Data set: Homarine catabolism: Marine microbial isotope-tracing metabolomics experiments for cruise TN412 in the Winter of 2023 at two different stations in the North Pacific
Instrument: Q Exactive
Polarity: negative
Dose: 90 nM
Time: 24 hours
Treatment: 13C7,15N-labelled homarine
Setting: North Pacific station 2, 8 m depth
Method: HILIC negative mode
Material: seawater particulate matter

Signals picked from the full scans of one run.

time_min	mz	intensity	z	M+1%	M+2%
0.08	83.024	1.0e7	-	-	-
0.08	116.927	9.9e6	-	-	-
0.08	68.013	9.7e6	-	-	-
0.08	109.040	8.2e6	-	-	-
0.08	122.035	4.4e6	-	-	-
0.08	98.024	4.2e6	-	-	-
0.08	107.035	3.5e6	-	-	-
0.08	96.008	2.8e6	-	-	-
0.08	86.024	2.7e6	-	-	-
0.08	99.019	2.6e6	-	-	-
0.08	108.019	2.4e6	-	-	-
0.08	82.029	2.3e6	-	-	-
0.08	75.008	2.1e6	-	-	-
0.08	69.008	2.1e6	-	-	-
0.08	72.992	1.6e6	-	-	-
0.08	114.019	1.4e6	-	-	-
0.08	100.003	1.1e6	-	-	-
0.08	72.008	7.4e5	-	-	-
0.08	112.003	6.4e5	-	-	-
0.08	87.008	5.6e5	-	-	-
0.08	112.039	4.9e5	-	-	-
0.08	85.999	4.5e5	-	-	-
0.09	61.987	1.2e7	-	-	-
0.09	94.979	2.4e6	-	-	-
0.09	80.964	2.0e6	-	-	-
0.09	135.944	8.1e5	-	-	-
0.11	73.016	1.5e7	-	-	-
0.11	74.024	2.3e6	-	-	-
0.13	88.039	1.4e7	-	-	-
0.13	96.959	3.3e6	-	-	-
0.14	228.931	1.5e7	-	-	-
0.14	162.959	1.2e7	-	-	-
0.14	294.903	8.9e6	-	-	-
0.14	188.939	8.8e6	-	-	-
0.14	122.966	6.6e6	-	-	-
0.14	100.984	3.2e6	-	-	-
0.14	166.956	2.1e6	-	-	-
0.14	144.974	1.3e6	-	-	-
0.14	206.949	1.1e6	-	-	-
0.14	140.977	9.5e5	-	-	-
0.14	559.814	6.3e5	-	-	-
0.14	96.987	5.6e5	-	-	-
0.14	272.922	5.4e5	-	-	-
0.20	145.983	5.6e5	-	-	-
0.22	91.029	1.3e6	-	-	-
0.22	82.040	1.1e6	-	-	-
0.22	107.043	5.8e5	-	-	-
0.23	61.017	4.8e5	-	-	-
0.31	80.011	1.0e6	-	-	-
0.34	61.017	4.8e5	-	-	-
0.40	255.233	5.7e5	-	-	-
0.47	61.001	4.3e5	-	-	-
0.50	91.029	1.3e6	-	-	-
0.66	91.029	9.5e5	-	-	-
0.75	109.040	1.3e6	-	-	-
0.75	82.040	7.4e5	-	-	-
0.81	105.045	5.3e5	-	-	-
0.81	61.001	4.3e5	-	-	-
0.86	61.017	5.6e5	-	-	-
0.94	109.040	1.7e6	-	-	-
0.94	91.029	1.6e6	-	-	-
0.94	82.040	1.2e6	-	-	-
1.00	80.964	5.0e5	-	-	-
1.16	61.017	4.6e5	-	-	-
1.21	66.008	7.0e5	-	-	-
1.23	61.987	2.4e6	-	-	-
1.29	121.051	4.8e5	-	-	-
1.30	82.040	9.5e5	-	-	-
1.30	94.979	7.3e5	-	-	-
1.30	298.943	5.2e5	-	-	-
1.30	80.964	4.6e5	-	-	-
1.35	80.011	5.5e5	-	-	-
1.42	236.096	8.7e5	1	9	5
1.45	293.176	6.6e5	1	18	-
1.47	82.040	9.8e5	-	-	-
1.47	199.170	6.3e5	-	-	-
1.49	105.045	6.8e5	-	-	-
1.49	121.051	6.4e5	-	-	-
1.52	107.043	5.3e5	-	-	-
1.53	223.019	7.3e5	1	8	-
1.56	171.138	6.6e5	1	10	-
1.58	61.987	2.6e6	-	-	-
1.58	209.094	1.3e6	1	8	-
1.61	100.984	9.0e5	-	-	-
1.62	157.122	2.6e6	1	8	-
1.62	82.040	9.5e5	-	-	-
1.64	81.045	6.3e5	-	-	-
1.70	61.987	2.4e6	-	-	-
1.73	143.107	1.1e6	1	9	-
1.79	94.979	8.3e5	-	-	-
1.81	106.040	1.3e7	1	5	-
1.81	61.987	2.5e6	-	-	-
1.81	107.035	2.1e6	-	-	-
1.81	109.040	2.0e6	1	6	-
1.81	91.029	1.8e6	1	6	3
1.81	82.040	1.4e6	-	-	-
1.81	132.056	1.3e6	-	-	-
1.81	92.024	1.0e6	1	6	-
1.81	120.056	8.7e5	1	7	-
1.81	68.013	8.3e5	-	-	-
